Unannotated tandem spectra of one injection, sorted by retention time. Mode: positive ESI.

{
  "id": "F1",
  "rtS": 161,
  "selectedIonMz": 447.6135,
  "peaks": [[86.0617, 18], [103.0911, 15], [110.0363, 20], [136.0614, 100], [152.0575, 83], [166.1239, 16], [216.0875, 68], [217.0894, 16], [317.1537, 17], [346.0728, 16]]
}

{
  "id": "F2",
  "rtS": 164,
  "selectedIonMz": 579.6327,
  "peaks": [[81.0336, 14], [112.0497, 100], [136.0612, 68], [152.0606, 14], [192.0824, 19], [216.0844, 33], [217.0975, 24], [332.0746, 15], [385.0773, 18], [492.0672, 25]]
}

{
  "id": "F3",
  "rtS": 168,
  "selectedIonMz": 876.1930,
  "peaks": [[126.0857, 12], [152.0569, 100], [153.0542, 12], [161.0567, 17], [207.0803, 20], [216.0869, 22], [225.0850, 17], [232.0827, 20], [305.0597, 14], [450.2025, 12]]
}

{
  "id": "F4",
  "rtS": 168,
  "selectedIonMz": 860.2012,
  "peaks": [[113.0510, 13], [136.0616, 100], [136.1560, 12], [161.0602, 16], [192.0969, 15], [204.0839, 17], [207.0804, 18], [225.0848, 23], [305.0518, 28], [403.0903, 21]]
}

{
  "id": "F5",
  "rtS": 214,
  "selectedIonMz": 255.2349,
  "peaks": [[94.9607, 13], [148.0512, 14], [152.9453, 12], [155.0618, 11], [164.1187, 13], [181.0744, 20], [209.0722, 100], [227.0235, 12], [233.0665, 11], [241.0383, 16]]
}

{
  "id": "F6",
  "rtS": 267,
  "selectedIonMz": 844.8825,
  "peaks": [[119.0833, 19], [161.0596, 18], [527.0468, 17], [547.8755, 18], [704.1184, 17], [822.0613, 18], [839.1733, 20], [843.1300, 52], [843.3795, 100], [844.8743, 23]]
}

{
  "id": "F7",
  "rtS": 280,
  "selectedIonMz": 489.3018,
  "peaks": [[86.0985, 62], [105.0723, 64], [129.1055, 55], [221.0620, 51], [242.0736, 56], [247.0817, 64], [299.1120, 54], [413.2732, 71], [470.2845, 84], [489.3026, 100]]
}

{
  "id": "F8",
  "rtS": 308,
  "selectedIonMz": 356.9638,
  "peaks": [[105.0327, 33], [147.1191, 12], [163.0764, 19], [168.9948, 100], [170.9926, 16], [194.1230, 13], [201.0663, 13], [320.8569, 16], [333.2403, 13], [355.2495, 14]]
}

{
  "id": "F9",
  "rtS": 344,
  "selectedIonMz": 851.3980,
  "peaks": [[119.0846, 17], [135.0795, 9], [263.2450, 10], [420.1186, 9], [427.2543, 9], [437.1924, 100], [437.2720, 8], [438.1974, 35], [439.2099, 12], [584.1666, 8]]
}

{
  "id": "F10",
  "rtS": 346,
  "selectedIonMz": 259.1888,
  "peaks": [[95.0874, 8], [145.0504, 10], [152.0614, 9], [159.0666, 100], [160.0730, 21], [172.0751, 77], [173.0809, 21], [175.0617, 10], [186.0840, 16], [259.1883, 25]]
}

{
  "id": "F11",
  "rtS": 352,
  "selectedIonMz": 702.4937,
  "peaks": [[81.9589, 6], [184.0715, 8], [227.1985, 6], [281.1825, 7], [288.2896, 100], [289.2946, 14], [326.2379, 6], [437.1985, 10], [438.1847, 7], [506.9258, 6]]
}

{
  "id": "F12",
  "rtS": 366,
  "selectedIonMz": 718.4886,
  "peaks": [[253.0385, 15], [267.1036, 14], [282.2734, 21], [294.2777, 14], [302.0900, 14], [304.2812, 52], [345.4038, 16], [437.1908, 100], [437.2694, 24], [438.2040, 22]]
}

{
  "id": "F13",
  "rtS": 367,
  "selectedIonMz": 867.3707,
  "peaks": [[313.2717, 5], [388.4661, 6], [394.3111, 6], [424.1911, 5], [437.1895, 18], [452.9314, 6], [453.1679, 100], [453.2642, 11], [454.1668, 34], [455.1633, 13]]
}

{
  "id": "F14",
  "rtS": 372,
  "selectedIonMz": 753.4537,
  "peaks": [[91.0559, 9], [209.1081, 8], [335.2165, 11], [336.1896, 8], [338.0985, 11], [339.2461, 8], [437.1937, 100], [438.1935, 42], [439.2025, 8], [565.1358, 8]]
}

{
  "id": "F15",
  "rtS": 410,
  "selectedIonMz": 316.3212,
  "peaks": [[110.1093, 26], [119.0877, 18], [143.0680, 18], [161.0848, 19], [213.1546, 18], [228.0473, 20], [232.1239, 19], [298.2968, 21], [314.3027, 29], [316.3245, 100]]
}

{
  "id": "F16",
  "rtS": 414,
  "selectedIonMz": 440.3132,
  "peaks": [[140.0672, 29], [142.9607, 15], [155.0122, 29], [168.1023, 18], [199.1371, 16], [241.1929, 17], [266.2847, 100], [267.2863, 22], [284.2915, 16], [315.2022, 16]]
}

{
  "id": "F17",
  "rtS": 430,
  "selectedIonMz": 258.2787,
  "peaks": [[130.0810, 9], [146.0588, 38], [147.0670, 41], [161.0452, 11], [174.0589, 14], [175.0635, 100], [176.0663, 18], [188.0681, 37], [189.0722, 12], [190.0969, 11]]
}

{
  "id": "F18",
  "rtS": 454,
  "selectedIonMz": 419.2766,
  "peaks": [[107.0848, 13], [142.0826, 13], [147.1144, 17], [171.0636, 14], [184.0725, 22], [190.0481, 11], [223.0554, 14], [271.2020, 13], [273.2096, 11], [419.2763, 100]]
}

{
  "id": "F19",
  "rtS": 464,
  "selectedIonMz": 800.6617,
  "peaks": [[184.0730, 100], [252.2711, 8], [264.2697, 25], [266.2844, 8], [590.5986, 10], [602.5850, 17], [605.5436, 7], [620.5931, 13], [661.6081, 9], [782.6504, 9]]
}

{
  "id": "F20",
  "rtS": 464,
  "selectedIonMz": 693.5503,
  "peaks": [[184.0741, 31], [186.0847, 13], [393.3058, 12], [394.2030, 13], [395.2424, 13], [397.2874, 17], [550.5115, 13], [551.5248, 17], [552.5340, 100], [553.5396, 34]]
}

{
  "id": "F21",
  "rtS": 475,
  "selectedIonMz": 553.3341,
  "peaks": [[98.9850, 22], [118.0873, 22], [211.1316, 48], [270.2246, 20], [270.3214, 21], [357.1894, 28], [359.2061, 20], [369.3358, 49], [407.2725, 23], [553.3343, 100]]
}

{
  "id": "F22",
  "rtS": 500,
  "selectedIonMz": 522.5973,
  "peaks": [[97.1014, 14], [153.1640, 18], [155.0106, 14], [184.0726, 18], [264.2733, 24], [348.3628, 18], [383.3549, 17], [407.2860, 12], [425.3867, 13], [522.5958, 100]]
}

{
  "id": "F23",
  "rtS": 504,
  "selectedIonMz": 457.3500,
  "peaks": [[151.0852, 14], [168.0899, 14], [179.1174, 14], [195.0658, 14], [226.2497, 14], [323.7867, 14], [378.3162, 15], [438.3358, 17], [455.5085, 20], [457.3490, 100]]
}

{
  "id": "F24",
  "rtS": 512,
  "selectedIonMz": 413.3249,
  "peaks": [[99.1178, 11], [161.1276, 11], [165.1313, 13], [173.1301, 10], [175.1517, 11], [184.0711, 20], [245.2295, 11], [351.3215, 10], [393.3354, 10], [413.3232, 100]]
}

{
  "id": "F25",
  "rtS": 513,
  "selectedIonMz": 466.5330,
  "peaks": [[155.0099, 11], [184.1052, 10], [185.0802, 10], [190.1060, 12], [197.1312, 12], [214.2500, 11], [242.2833, 17], [247.1007, 10], [271.1735, 11], [466.5347, 100]]
}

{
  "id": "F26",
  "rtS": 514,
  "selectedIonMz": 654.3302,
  "peaks": [[323.1848, 45], [349.2102, 19], [350.2265, 20], [387.1971, 31], [433.1723, 20], [581.2408, 100], [582.2489, 18], [637.3058, 84], [638.3090, 18], [639.3096, 20]]
}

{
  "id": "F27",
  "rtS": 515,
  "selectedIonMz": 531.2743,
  "peaks": [[111.0414, 16], [117.0721, 16], [119.0837, 100], [181.0832, 19], [237.1688, 16], [258.2665, 16], [284.2705, 15], [299.1567, 15], [335.2569, 15], [381.2241, 15]]
}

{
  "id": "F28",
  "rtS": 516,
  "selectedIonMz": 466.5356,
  "peaks": [[86.1006, 12], [119.0855, 11], [126.1282, 10], [140.0667, 20], [151.1098, 12], [171.1375, 18], [174.0959, 11], [257.2299, 10], [290.2850, 10], [466.5352, 100]]
}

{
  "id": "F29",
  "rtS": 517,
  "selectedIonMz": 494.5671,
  "peaks": [[85.0304, 4], [139.0311, 3], [184.0693, 3], [270.3136, 5], [283.1763, 4], [302.1491, 3], [350.2756, 3], [425.2237, 3], [439.8581, 5], [494.5668, 100]]
}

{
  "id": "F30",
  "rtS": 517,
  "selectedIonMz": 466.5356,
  "peaks": [[114.0891, 10], [140.0714, 9], [178.1186, 13], [242.2855, 10], [251.1325, 10], [326.2023, 9], [350.2831, 9], [407.3392, 9], [464.3104, 10], [466.5337, 100]]
}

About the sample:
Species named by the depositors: Pseudomonas aeruginosa group
MS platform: maXis
Health: cystic fibrosis
Material: sputum culture in artificial CF medium
Setting: pH 8
Title: WinCF pH Experiments
Keywords: cystic fibrosis
